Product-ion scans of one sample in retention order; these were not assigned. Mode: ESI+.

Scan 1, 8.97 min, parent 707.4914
707.492; 100.0

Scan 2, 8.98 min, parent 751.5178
751.518; 100.0

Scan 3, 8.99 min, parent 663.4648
663.295; 1.1 | 663.466; 100.0

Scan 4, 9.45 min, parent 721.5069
283.261; 2.8 | 721.506; 100.0

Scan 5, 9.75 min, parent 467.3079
133.083; 10.8 | 177.110; 11.6 | 333.181; 12.5 | 377.205; 19.4 | 419.224; 12.6 | 421.243; 9.9 | 467.308; 100.0

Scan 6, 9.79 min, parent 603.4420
602.591; 4.2 | 603.447; 100.0

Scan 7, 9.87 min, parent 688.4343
133.087; 18.4 | 134.090; 8.0 | 144.076; 12.3 | 166.090; 15.1 | 177.112; 19.7 | 221.137; 11.5 | 232.127; 9.9 | 276.150; 4.5 | 311.294; 100.0 | 312.297; 26.4 | 313.306; 4.4 | 331.172; 4.1 | 377.209; 5.4 | 459.276; 4.9 | 595.336; 4.6 | 655.372; 3.9

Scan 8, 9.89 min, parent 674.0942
133.086; 12.6 | 144.077; 11.8 | 166.092; 5.1 | 177.111; 12.9 | 210.112; 4.3 | 221.135; 5.1 | 232.132; 4.4 | 254.144; 4.7 | 267.263; 3.6 | 311.293; 100.0 | 312.295; 19.6 | 313.303; 4.0 | 333.186; 3.9 | 377.211; 6.2 | 421.241; 8.4 | 499.325; 4.0 | 657.387; 5.0 | 672.427; 7.9

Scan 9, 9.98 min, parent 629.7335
133.085; 22.7 | 144.077; 11.3 | 166.088; 14.5 | 177.112; 15.3 | 188.102; 9.6 | 210.119; 13.5 | 311.294; 100.0 | 312.298; 34.7 | 333.188; 6.7 | 375.198; 8.0 | 377.220; 7.0 | 421.237; 9.0

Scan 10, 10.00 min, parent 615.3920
133.084; 8.5 | 144.077; 5.8 | 166.086; 9.0 | 177.110; 8.0 | 232.126; 5.0 | 311.293; 100.0 | 312.298; 18.3

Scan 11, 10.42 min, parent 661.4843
309.279; 4.2 | 661.486; 100.0

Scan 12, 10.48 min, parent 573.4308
573.434; 100.0

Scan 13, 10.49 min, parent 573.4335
573.434; 100.0

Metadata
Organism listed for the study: Homo sapiens
Mass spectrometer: maXis
Health: no asthma
Material: child mattress dust
Data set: Mattress Dust
Keywords: asthma
